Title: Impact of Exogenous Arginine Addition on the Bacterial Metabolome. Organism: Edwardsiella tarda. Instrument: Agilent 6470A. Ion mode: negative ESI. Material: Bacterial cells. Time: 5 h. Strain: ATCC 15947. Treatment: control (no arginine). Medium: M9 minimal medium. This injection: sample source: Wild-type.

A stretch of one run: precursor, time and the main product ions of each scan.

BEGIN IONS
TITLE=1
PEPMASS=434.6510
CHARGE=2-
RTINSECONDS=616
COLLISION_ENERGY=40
78.9577 3
110.9838 4
167.0104 9
267.2328 100
END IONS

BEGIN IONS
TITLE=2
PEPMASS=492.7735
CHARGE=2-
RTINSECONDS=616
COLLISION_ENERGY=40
78.9578 11
140.0106 4
152.9946 3
196.0372 9
267.2327 12
295.2640 100
296.2672 8
END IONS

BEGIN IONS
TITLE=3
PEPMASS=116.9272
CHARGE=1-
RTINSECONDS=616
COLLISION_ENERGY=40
99.9245 19
100.9246 5
116.9276 100
END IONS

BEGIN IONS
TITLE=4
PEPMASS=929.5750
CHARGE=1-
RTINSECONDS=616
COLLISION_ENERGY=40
78.9577 47
112.9839 36
224.8109 24
267.2328 91
268.2361 25
295.2640 100
296.2653 85
435.2524 47
492.3092 84
493.3122 85
END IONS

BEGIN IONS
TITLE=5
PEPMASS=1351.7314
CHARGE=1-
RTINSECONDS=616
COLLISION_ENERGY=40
110.9840 7
167.0105 10
267.2326 100
268.2370 3
435.2510 56
893.4933 30
END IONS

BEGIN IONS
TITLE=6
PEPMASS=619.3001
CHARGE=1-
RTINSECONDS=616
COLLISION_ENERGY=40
78.9577 71
84.0636 4
96.9686 5
115.9186 5
152.9947 100
170.1825 4
218.0957 41
267.2327 10
421.2364 44
619.3019 12
END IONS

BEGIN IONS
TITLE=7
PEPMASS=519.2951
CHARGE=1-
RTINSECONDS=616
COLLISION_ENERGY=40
78.9577 77
110.9838 21
136.9309 12
152.9947 18
164.9254 17
167.0103 42
218.0917 26
267.2328 100
387.1615 30
435.2531 16
END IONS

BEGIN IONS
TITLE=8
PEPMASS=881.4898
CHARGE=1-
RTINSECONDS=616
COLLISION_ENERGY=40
78.9579 31
110.9842 15
167.0105 15
255.2327 96
267.2330 100
268.2390 5
423.2511 54
424.2548 5
435.2519 61
881.5027 11
END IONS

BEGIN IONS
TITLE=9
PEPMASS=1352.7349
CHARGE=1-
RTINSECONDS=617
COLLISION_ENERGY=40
110.9841 8
167.0104 13
267.2328 100
268.2361 40
435.2508 49
436.2545 25
893.4948 18
894.4962 31
END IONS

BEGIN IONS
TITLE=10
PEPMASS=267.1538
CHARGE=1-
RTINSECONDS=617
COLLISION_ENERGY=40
66.8068 100
END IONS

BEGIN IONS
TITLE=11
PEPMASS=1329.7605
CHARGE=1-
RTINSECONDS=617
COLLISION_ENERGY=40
110.9840 7
167.0109 11
224.8085 7
267.2328 100
435.2514 54
893.4995 34
894.4969 8
958.3895 5
1101.0327 4
1246.3245 6
END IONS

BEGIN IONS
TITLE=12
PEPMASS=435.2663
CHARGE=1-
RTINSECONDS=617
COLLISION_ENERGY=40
78.9578 10
110.9840 8
167.0105 10
267.2331 100
268.2361 5
END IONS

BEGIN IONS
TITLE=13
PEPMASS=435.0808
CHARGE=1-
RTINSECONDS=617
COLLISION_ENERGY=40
78.9578 11
110.9840 8
167.0105 9
267.2330 100
END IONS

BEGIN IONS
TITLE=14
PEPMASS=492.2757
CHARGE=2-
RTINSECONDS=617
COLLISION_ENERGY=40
78.9578 11
140.0106 4
152.9945 4
196.0373 9
227.2012 3
256.2359 5
267.2327 12
295.2641 100
296.2670 3
424.2545 4
END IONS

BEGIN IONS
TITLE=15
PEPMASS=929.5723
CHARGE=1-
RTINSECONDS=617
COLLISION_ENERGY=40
78.9579 22
112.9842 25
267.2328 100
268.2368 15
295.2645 32
296.2665 17
435.2515 32
492.3111 18
493.3176 20
503.2398 15
END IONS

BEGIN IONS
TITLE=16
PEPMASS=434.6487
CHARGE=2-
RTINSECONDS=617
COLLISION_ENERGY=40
78.9578 9
110.9840 8
167.0105 9
267.2329 100
END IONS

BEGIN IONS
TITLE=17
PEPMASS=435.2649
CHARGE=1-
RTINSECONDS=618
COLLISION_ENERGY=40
78.9577 8
110.9839 7
167.0103 10
267.2328 100
END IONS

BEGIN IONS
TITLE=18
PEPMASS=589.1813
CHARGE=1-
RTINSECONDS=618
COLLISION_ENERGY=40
78.9577 5
100.9324 23
112.9843 100
115.9194 80
130.9429 66
152.9948 5
180.9720 15
217.7604 8
248.9597 45
316.9472 25
END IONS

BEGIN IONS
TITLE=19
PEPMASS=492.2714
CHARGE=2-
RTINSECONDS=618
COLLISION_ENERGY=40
78.9577 11
140.0105 5
152.9947 4
196.0371 8
227.2007 4
256.2358 6
267.2326 14
295.2639 100
424.2532 5
END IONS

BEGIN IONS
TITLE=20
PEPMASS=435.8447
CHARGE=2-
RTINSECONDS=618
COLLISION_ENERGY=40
78.9577 9
110.9839 8
167.0104 11
267.2328 100
268.2361 18
END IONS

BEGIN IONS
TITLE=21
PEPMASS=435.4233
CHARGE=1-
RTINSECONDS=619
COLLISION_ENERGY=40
78.9578 9
110.9840 7
167.0104 10
267.2330 100
268.2361 6
END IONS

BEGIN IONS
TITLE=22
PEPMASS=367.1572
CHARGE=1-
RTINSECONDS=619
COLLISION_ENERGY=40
99.9246 46
100.9322 6
115.9195 22
116.9273 82
367.1578 100
END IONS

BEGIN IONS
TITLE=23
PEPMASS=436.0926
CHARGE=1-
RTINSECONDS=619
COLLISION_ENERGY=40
78.9578 9
110.9840 8
167.0106 13
185.0211 4
267.2332 100
268.2364 57
END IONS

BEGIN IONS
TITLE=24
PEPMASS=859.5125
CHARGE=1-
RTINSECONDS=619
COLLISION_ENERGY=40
69.8960 6
78.9577 16
110.9839 8
167.0104 13
224.8116 8
255.2328 87
267.2326 100
268.2376 6
423.2514 68
435.2518 71
END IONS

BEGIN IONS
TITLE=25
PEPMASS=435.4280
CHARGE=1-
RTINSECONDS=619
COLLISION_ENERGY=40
78.9577 9
110.9839 7
167.0104 10
267.2329 100
268.2361 6
END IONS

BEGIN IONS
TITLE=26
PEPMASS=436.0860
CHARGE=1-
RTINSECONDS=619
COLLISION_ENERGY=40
78.9578 27
110.9840 17
167.0105 13
185.0210 3
267.2328 60
268.2364 100
END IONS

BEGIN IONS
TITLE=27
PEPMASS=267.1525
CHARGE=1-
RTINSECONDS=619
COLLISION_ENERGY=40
66.8066 100
END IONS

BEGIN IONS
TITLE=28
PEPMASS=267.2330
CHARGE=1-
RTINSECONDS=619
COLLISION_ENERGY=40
217.8486 2
267.2330 100
END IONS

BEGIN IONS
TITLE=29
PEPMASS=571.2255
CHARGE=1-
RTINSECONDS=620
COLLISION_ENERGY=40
78.9577 10
110.9838 7
112.9841 5
167.0103 12
267.2327 100
268.2366 4
435.2511 49
503.2385 23
END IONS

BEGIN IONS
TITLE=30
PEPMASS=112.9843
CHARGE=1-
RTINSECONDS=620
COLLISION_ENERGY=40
68.9944 100
84.9896 13
90.9023 5
97.9302 30
112.9852 10
END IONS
